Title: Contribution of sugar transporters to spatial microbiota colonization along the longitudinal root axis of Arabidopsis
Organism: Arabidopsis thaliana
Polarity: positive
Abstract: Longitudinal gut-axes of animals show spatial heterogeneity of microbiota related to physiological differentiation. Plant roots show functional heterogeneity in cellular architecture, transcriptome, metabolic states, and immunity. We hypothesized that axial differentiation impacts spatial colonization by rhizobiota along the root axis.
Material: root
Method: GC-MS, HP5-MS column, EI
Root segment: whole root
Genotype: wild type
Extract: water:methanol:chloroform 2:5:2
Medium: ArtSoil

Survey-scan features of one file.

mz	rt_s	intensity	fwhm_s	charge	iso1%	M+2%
217.106	1169	5.2e3	4	-	-	-
217.100	1179	4.6e3	10	-	-	-
217.102	1179	5.0e3	10	-	-	-
78.036	1183	5.1e3	28	-	-	-
97.034	1190	8.8e3	2	-	-	-
393.190	1190	7.0e3	2	-	-	-
60.033	1190	4.2e3	2	-	-	-
174.074	1190	4.2e3	2	-	-	-
407.192	1190	3.3e3	2	-	-	-
394.190	1190	3.1e3	2	-	-	-
395.195	1190	3.0e3	2	-	-	-
417.169	1190	3.0e3	2	-	-	-
173.068	1190	2.4e4	2	-	-	-
201.111	1190	2.3e4	2	-	-	-
142.083	1190	2.3e4	2	-	-	-
373.181	1190	2.3e4	2	-	-	-
177.077	1190	2.3e4	2	1	18	16
318.158	1190	2.3e4	2	-	-	-
289.134	1190	1.9e4	2	1	30	-
242.119	1190	1.9e4	2	-	-	-
304.159	1190	1.8e4	2	-	-	-
156.080	1190	1.8e4	2	-	-	-
228.134	1190	1.8e4	2	-	-	-
145.070	1190	1.8e4	2	1	18	-
76.033	1190	1.8e4	2	-	-	-
91.060	1190	1.7e4	2	-	-	-
116.035	1190	1.7e4	2	-	-	-
256.103	1190	1.7e4	2	-	-	-
275.124	1190	1.6e4	2	1	22	-
72.041	1190	1.6e4	2	-	-	-
265.117	1190	1.5e4	2	1	28	-
140.068	1190	1.5e4	2	-	-	-
101.009	1190	1.4e4	2	-	-	-
148.179	1190	1.4e4	1	-	-	-
360.172	1190	1.4e4	2	-	-	-
167.062	1190	1.4e4	2	-	-	-
99.030	1190	1.4e4	2	-	-	-
377.176	1190	1.3e4	2	-	-	-
135.031	1190	1.3e4	1	-	-	-
239.068	1190	1.2e4	2	1	27	-
277.155	1190	1.2e4	1	-	-	-
83.049	1190	1.2e4	2	-	-	-
359.164	1190	1.2e4	2	-	-	-
375.187	1190	1.2e4	2	-	-	-
433.219	1190	1.2e4	2	1	45	-
202.097	1190	1.1e4	2	-	-	-
83.017	1190	1.1e4	2	-	-	-
467.230	1190	1.1e4	2	1	42	38
161.085	1190	1.1e4	2	-	-	-
102.051	1190	1.0e4	2	-	-	-
85.045	1190	1.0e4	2	-	-	-
481.245	1190	1.0e4	2	1	43	28
335.165	1190	1.0e4	2	1	30	-
466.235	1190	1.0e4	2	-	-	-
154.082	1190	9.8e3	2	-	-	-
119.003	1190	9.6e3	2	-	-	-
379.176	1190	8.8e3	2	-	-	-
182.079	1190	8.3e3	2	-	-	-
381.188	1190	8.1e3	2	-	-	-
125.046	1190	7.9e3	2	-	-	-
67.056	1190	7.7e3	2	-	-	-
378.181	1190	7.7e3	2	-	-	-
343.164	1190	7.7e3	2	-	-	-
270.119	1190	7.6e3	3	-	-	-
87.029	1190	7.4e3	2	-	-	-
114.050	1190	7.3e3	2	-	-	-
449.218	1190	6.6e3	2	-	-	-
310.136	1190	6.3e3	2	2	48	-
367.794	1190	6.2e3	1	-	-	-
225.060	1190	5.8e3	1	-	-	-
301.139	1190	5.8e3	2	-	-	-
99.060	1190	5.6e3	1	-	-	-
278.141	1190	5.5e3	1	-	-	-
128.065	1190	5.4e3	2	-	-	-
405.188	1190	5.3e3	2	-	-	-
391.190	1190	5.2e3	2	-	-	-
213.086	1190	5.2e3	2	-	-	-
323.163	1190	5.1e3	2	-	-	-
211.085	1190	5.0e3	2	-	-	-
224.089	1190	4.8e3	2	-	-	-
288.130	1190	4.7e3	2	-	-	-
269.111	1190	4.6e3	1	-	-	-
380.176	1190	4.5e3	2	-	-	-
382.190	1190	4.0e3	1	-	-	-
315.137	1190	4.0e3	2	-	-	-
71.024	1190	3.7e3	2	-	-	-
88.037	1190	3.7e3	2	-	-	-
475.232	1190	3.4e3	2	-	-	-
417.176	1190	3.3e3	1	-	-	-
95.048	1190	3.3e3	2	-	-	-
344.165	1190	3.2e3	2	-	-	-
160.068	1190	3.1e3	1	-	-	-
82.077	1190	3.1e3	2	-	-	-
383.184	1190	3.0e3	1	-	-	-
525.254	1190	3.0e3	2	-	-	-
371.586	1190	2.9e3	1	-	-	-
330.157	1190	2.8e3	2	-	-	-
369.136	1191	2.2e4	2	-	-	-
175.060	1191	2.0e4	2	1	20	-
208.042	1191	1.7e4	2	-	-	-
465.240	1191	1.4e4	2	-	-	-
367.177	1191	1.4e4	2	-	-	-
115.054	1191	1.3e4	2	-	-	-
77.027	1191	1.2e4	2	-	-	-
83.050	1191	1.1e4	2	-	-	-
370.137	1191	1.0e4	2	-	-	-
61.014	1191	1.0e4	2	-	-	-
187.084	1191	9.5e3	1	-	-	-
263.117	1191	8.0e3	2	-	-	-
371.137	1191	7.4e3	1	-	-	-
339.055	1191	6.7e3	2	-	-	-
475.022	1191	6.5e3	2	-	-	-
287.123	1191	6.5e3	2	-	-	-
367.613	1191	6.5e3	2	-	-	-
376.184	1191	6.4e3	2	-	-	-
87.063	1191	5.6e3	2	-	-	-
565.287	1191	5.6e3	1	1	50	-
284.132	1191	5.0e3	2	-	-	-
433.100	1191	5.0e3	2	-	-	-
458.990	1191	5.0e3	2	-	-	-
651.170	1191	4.7e3	1	1	60	49
67.020	1191	4.5e3	2	-	-	-
421.211	1191	4.5e3	2	1	45	-
326.000	1191	4.1e3	2	-	-	-
249.000	1191	4.1e3	2	-	-	-
65.041	1191	3.4e3	2	-	-	-
490.076	1191	3.3e3	2	-	-	-
473.040	1191	3.2e3	2	-	-	-
384.981	1191	3.1e3	1	-	-	-
126.048	1191	3.1e3	2	-	-	-
392.190	1191	3.0e3	2	-	-	-
329.139	1191	3.0e3	2	-	-	-
406.190	1191	3.0e3	1	-	-	-
267.012	1191	2.0e4	2	1	25	20
415.053	1191	1.9e4	2	1	44	33
401.002	1191	1.9e4	2	1	41	30
326.985	1191	1.5e4	1	1	33	-
209.039	1191	1.2e4	2	1	21	-
325.001	1191	1.2e4	2	1	30	-
265.036	1191	8.6e3	2	1	31	-
577.146	1191	8.6e3	2	1	54	41
399.022	1191	8.5e3	2	-	-	-
460.971	1191	8.0e3	2	1	48	34
297.116	1191	6.6e3	2	-	-	-
489.076	1191	5.8e3	2	-	-	-
284.060	1191	5.2e3	2	-	-	-
534.994	1191	5.1e3	2	1	54	44
413.072	1191	4.3e3	2	-	-	-
400.023	1191	3.8e3	1	-	-	-
476.023	1191	3.5e3	2	-	-	-
299.087	1191	2.9e3	3	-	-	-
477.019	1191	2.8e3	1	-	-	-
296.116	1191	9.8e3	2	-	-	-
197.071	1192	1.3e4	2	1	20	-
284.135	1194	1.2e4	2	1	32	11
282.062	1200	2.9e3	10	-	-	-
117.041	1203	4.7e3	2	-	-	-
129.041	1203	3.2e3	3	-	-	-
217.105	1205	6.7e3	5	-	-	-
221.091	1214	1.5e4	2	1	25	14
295.112	1214	7.8e3	2	1	30	22
369.134	1214	5.8e3	2	1	39	28
355.082	1214	3.2e3	12	-	-	-
133.024	1220	3.8e3	2	-	-	-
133.018	1221	3.1e3	1	-	-	-
327.039	1221	3.1e3	11	-	-	-
133.024	1224	3.5e3	5	-	-	-
217.104	1224	7.4e3	6	-	-	-
314.146	1224	4.9e3	1	-	-	-
242.106	1224	6.1e3	2	-	-	-
209.040	1225	3.1e3	2	-	-	-
327.039	1226	3.4e3	5	-	-	-
185.124	1227	1.0e4	2	1	11	-
71.088	1227	3.1e3	2	-	-	-
327.044	1227	3.0e3	2	-	-	-
217.113	1228	2.2e4	2	1	23	12
243.131	1228	8.9e3	2	1	24	-
103.060	1228	4.6e3	2	-	-	-
189.083	1228	3.2e3	2	1	24	-
169.074	1228	1.4e4	2	1	16	8
204.107	1228	1.2e4	2	-	-	-
271.128	1228	9.9e3	2	1	26	13
331.169	1228	7.2e3	2	1	30	22
129.075	1228	5.3e3	2	-	-	-
129.041	1228	4.9e3	2	-	-	-
205.110	1228	4.1e3	2	-	-	-
319.168	1228	4.9e3	2	1	31	17
133.019	1228	3.9e3	1	-	-	-
117.040	1228	2.9e3	4	-	-	-
327.039	1229	3.1e3	1	1	33	-
217.113	1233	1.9e4	1	1	22	10
494.242	1233	6.1e3	2	1	40	21
243.130	1233	3.2e3	2	-	-	-
333.153	1233	2.8e3	2	1	33	25
169.074	1233	5.2e3	2	1	21	-
271.127	1233	3.6e3	2	-	-	-
327.040	1235	3.5e3	4	-	-	-
440.419	1236	4.4e3	1	1	40	-
117.041	1236	1.9e4	2	1	12	8
361.182	1236	1.4e4	2	1	30	21
